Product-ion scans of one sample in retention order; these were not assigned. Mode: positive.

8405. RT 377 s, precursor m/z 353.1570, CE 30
strong (>30%): 57.9174 94.0885 97.0647 133.8916 182.2336 211.0988 265.1425 353.1564

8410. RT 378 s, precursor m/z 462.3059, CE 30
strong (>30%): 58.0578 59.0603 88.1120 99.0437 101.0596 102.1277

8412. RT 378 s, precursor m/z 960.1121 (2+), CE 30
strong (>30%): 942.1248 942.6252
medium (5-30%): 166.1587 202.1082 367.2595 385.2718 750.4954 943.1262 1718.1149 1719.0776
weak (<5%): 284.1869 650.4420 768.4702 791.5291 792.0380 1134.7368 1416.8824 1701.0925

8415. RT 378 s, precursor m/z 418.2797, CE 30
strong (>30%): 59.0603 88.1122 97.0647 123.0417 125.0611 197.0765 288.0794
medium (5-30%): 166.9624 335.0125

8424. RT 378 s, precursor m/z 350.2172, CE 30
strong (>30%): 54.3401 58.4862 58.5317 70.7956 97.3085 118.9691

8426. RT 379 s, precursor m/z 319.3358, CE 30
strong (>30%): 81.0700 90.0391 95.0854 99.0435 109.1010 118.1088 219.8959 319.3376

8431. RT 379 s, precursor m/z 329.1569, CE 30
strong (>30%): 99.0443 183.0628 256.3488 329.1584
medium (5-30%): 53.3789 84.3048 127.3620 130.4916 170.6668

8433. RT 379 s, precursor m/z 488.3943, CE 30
strong (>30%): 59.0603 88.1121 123.0812 246.0710 371.3228 464.4248

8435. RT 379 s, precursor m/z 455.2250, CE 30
strong (>30%): 59.0604
medium (5-30%): 73.0873 123.0423 216.1435 269.7307

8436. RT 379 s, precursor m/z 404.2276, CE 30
strong (>30%): 59.0605 88.1121 115.0751
medium (5-30%): 51.2344 55.2068 177.4067 384.5298

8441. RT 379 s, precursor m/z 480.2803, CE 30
strong (>30%): 59.0601 73.0359 85.9106 88.1123 183.1021 280.2524

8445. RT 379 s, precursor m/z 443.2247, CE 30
strong (>30%): 50.0265 59.0602 88.1125 118.9857 123.0416 152.8546 250.0331 272.1338 313.2340

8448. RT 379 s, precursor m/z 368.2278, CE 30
strong (>30%): 51.2018 53.1625 72.7159 83.3384

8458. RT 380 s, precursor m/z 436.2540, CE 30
strong (>30%): 149.0230
medium (5-30%): 59.0604 90.8868 117.8643 167.0337 262.1144

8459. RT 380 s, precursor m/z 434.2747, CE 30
strong (>30%): 88.1120 97.0646
medium (5-30%): 57.5117 67.3716 91.6446 95.2003 120.6944 153.4232

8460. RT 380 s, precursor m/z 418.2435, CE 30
strong (>30%): 59.0604 74.0966 88.1122 99.0437 123.0424 219.8479

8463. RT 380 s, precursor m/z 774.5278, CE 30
strong (>30%): 184.0730
medium (5-30%): 149.0350 259.2162 293.2110 633.5111

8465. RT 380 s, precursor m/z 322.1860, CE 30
strong (>30%): 57.5860 64.3784 113.9432 187.3846 210.6568

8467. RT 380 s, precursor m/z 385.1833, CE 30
strong (>30%): 88.1123 97.0644 109.0643 215.1048

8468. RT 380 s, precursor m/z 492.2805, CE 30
strong (>30%): 59.0604 88.1122 102.1274 307.9662

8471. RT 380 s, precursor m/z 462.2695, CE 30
strong (>30%): 59.0604 60.0812 88.1121 102.1277 115.8844 297.8417 417.8783

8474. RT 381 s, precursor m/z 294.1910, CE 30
strong (>30%): 84.0613 116.9314 172.0268 282.7660

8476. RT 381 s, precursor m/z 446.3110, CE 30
strong (>30%): 88.1119 102.1275
medium (5-30%): 55.2749 62.8033 98.1447 109.8057 120.9589

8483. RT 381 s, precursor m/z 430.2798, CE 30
strong (>30%): 88.1121 102.1274 370.3178
medium (5-30%): 295.7906 370.0800

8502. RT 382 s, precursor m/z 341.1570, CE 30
strong (>30%): 54.6109 84.9781 164.5942 164.6153 209.0782 262.7812

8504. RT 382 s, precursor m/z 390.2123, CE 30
strong (>30%): 149.0229
medium (5-30%): 65.0446 71.0852 167.0337 290.2165 351.6844

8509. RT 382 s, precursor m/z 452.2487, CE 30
strong (>30%): 69.2888 70.2033 86.8980 87.7128 88.1119 133.0867

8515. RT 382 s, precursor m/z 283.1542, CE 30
strong (>30%): 59.7637 63.9804 82.4571 88.0708 153.6581 169.4294 283.1538

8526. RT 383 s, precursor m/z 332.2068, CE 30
strong (>30%): 52.4089 59.8232 64.1078 88.1121 169.0861 172.4846 234.6327

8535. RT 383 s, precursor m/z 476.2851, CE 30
strong (>30%): 53.3513 56.2347 59.0602 60.8686 71.5134 88.1120 95.6334 102.1281 143.5530 161.3382

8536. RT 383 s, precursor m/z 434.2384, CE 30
strong (>30%): 50.2439 69.9383 74.0964 88.1122 92.4535 100.6862

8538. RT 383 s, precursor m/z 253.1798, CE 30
strong (>30%): 96.5171

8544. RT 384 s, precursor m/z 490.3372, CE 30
strong (>30%): 59.0603 88.1120
medium (5-30%): 97.0647 337.1138 356.3609

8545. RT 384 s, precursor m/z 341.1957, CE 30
strong (>30%): 109.1011 159.7361 183.0628 187.4742

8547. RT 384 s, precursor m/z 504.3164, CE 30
strong (>30%): 80.2206 88.1119 195.1838
medium (5-30%): 330.7671

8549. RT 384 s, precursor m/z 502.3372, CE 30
strong (>30%): 59.0598 88.1119 109.8633 165.9545 293.9196

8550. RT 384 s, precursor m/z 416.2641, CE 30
strong (>30%): 53.3413 88.1121
medium (5-30%): 275.9626

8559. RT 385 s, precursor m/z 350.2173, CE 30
strong (>30%): 97.0638 108.9918 222.2715 325.0944

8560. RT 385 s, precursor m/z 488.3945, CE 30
strong (>30%): 88.1121 375.2111 376.2123
medium (5-30%): 111.9294 226.1179 258.9547 267.8734

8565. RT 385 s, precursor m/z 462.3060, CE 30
strong (>30%): 59.0603 88.1119 102.1278 169.0853 229.0146 290.9356 378.7851

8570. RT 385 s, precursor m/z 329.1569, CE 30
strong (>30%): 69.5255 95.6768 217.2526 255.1194

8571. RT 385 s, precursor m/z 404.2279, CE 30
strong (>30%): 88.1122 96.1129 102.1279 293.7538
medium (5-30%): 279.9674

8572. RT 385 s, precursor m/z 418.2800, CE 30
strong (>30%): 53.2687 66.7362 68.5893 75.5050 88.1122 97.3066 133.0045 178.0688

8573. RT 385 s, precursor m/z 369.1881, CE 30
strong (>30%): 192.9288 209.0786 307.1862 326.9773 369.1892

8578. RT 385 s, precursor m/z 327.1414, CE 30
strong (>30%): 53.7880 95.6031 101.3071 220.3322

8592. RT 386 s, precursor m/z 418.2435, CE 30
strong (>30%): 59.0603 74.0961 88.1119 151.1471 233.8629

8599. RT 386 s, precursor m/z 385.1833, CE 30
strong (>30%): 65.0585 86.8641 88.1121 97.0644 109.0648 121.0882 123.0420 123.0808 137.0575

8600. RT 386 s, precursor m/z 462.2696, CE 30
strong (>30%): 88.1120 102.1276 159.0649 202.9927 384.3212 391.0472 442.0539

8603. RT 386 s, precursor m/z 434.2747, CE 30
strong (>30%): 74.0964 88.1119 131.0808 151.1701 288.1937
medium (5-30%): 111.1376

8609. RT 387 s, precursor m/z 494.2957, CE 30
strong (>30%): 59.0605 71.1002 76.9095 89.9250 94.9579 237.1132 465.4001 467.1783

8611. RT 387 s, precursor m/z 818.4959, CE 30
strong (>30%): 184.0731
weak (<5%): 86.0962 185.0772 361.2720 635.4648 645.4880 716.4925

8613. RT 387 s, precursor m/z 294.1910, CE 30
strong (>30%): 125.0584 254.1352

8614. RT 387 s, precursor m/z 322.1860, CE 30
strong (>30%): 53.0129 77.3617 85.3549 166.4533

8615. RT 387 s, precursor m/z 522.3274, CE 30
strong (>30%): 88.1119 101.0606 222.2040 349.7825

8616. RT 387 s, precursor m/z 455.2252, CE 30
strong (>30%): 59.0604 99.9840 100.1070 143.0495 264.7073 334.3136 352.7531 439.0857

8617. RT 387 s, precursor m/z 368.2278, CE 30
strong (>30%): 107.9769 151.1400 185.8518 298.7119

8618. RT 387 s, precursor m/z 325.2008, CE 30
strong (>30%): 209.0813 240.2004 241.8846

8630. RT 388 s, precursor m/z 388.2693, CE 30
strong (>30%): 88.1119
medium (5-30%): 50.0673 59.0604 170.1007

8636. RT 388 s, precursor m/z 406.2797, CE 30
strong (>30%): 73.8982 88.1117 113.0582 130.0199 212.9461

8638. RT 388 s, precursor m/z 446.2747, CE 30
strong (>30%): 88.1119 143.0717 329.7105 367.2646

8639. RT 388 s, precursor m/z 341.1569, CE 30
strong (>30%): 93.1874 103.1121 142.8707

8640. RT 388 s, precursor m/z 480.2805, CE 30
strong (>30%): 67.1077 71.4315 96.6241 100.6035 111.4549 227.1540 258.1768

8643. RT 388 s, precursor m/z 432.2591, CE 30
strong (>30%): 88.1121 119.0856 341.1766
medium (5-30%): 55.9174

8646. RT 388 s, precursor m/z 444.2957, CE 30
strong (>30%): 59.0604 88.1116 102.1281 105.1193 219.8293 374.4138

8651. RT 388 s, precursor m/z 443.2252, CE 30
strong (>30%): 59.0606 102.1277 292.8278 334.0686

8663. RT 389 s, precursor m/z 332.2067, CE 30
strong (>30%): 82.0926 88.1119 108.9102 109.1022

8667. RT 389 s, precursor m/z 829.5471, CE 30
strong (>30%): 184.0732
medium (5-30%): 185.0766 186.0776
weak (<5%): 124.9996

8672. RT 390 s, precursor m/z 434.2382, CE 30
strong (>30%): 76.9079 88.1121 240.2419 313.3860

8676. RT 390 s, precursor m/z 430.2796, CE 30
strong (>30%): 82.0147 88.1124 126.0245 327.0720

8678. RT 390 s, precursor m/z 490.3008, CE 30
strong (>30%): 119.9942 204.3727 297.9081

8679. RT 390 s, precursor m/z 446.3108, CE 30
strong (>30%): 51.3953 68.7533 79.6466 88.1119 141.8914 144.7335 256.5974 268.8640 280.4581

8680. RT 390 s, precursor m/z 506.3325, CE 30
strong (>30%): 54.7036 56.6435 88.1120 95.4126 491.0646

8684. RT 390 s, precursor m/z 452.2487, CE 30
strong (>30%): 89.0598 98.4488 131.8674 157.7914

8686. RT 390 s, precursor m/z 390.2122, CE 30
strong (>30%): 149.0229
medium (5-30%): 57.0700 167.0350 281.2448

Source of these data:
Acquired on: Thermo Orbitrap ID-X Tribrid
Study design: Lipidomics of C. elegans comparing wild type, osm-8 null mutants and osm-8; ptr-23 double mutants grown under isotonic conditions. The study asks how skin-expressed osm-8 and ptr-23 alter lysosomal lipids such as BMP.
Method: positive mode lipidomics, C18
Run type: pooled QC
Sample: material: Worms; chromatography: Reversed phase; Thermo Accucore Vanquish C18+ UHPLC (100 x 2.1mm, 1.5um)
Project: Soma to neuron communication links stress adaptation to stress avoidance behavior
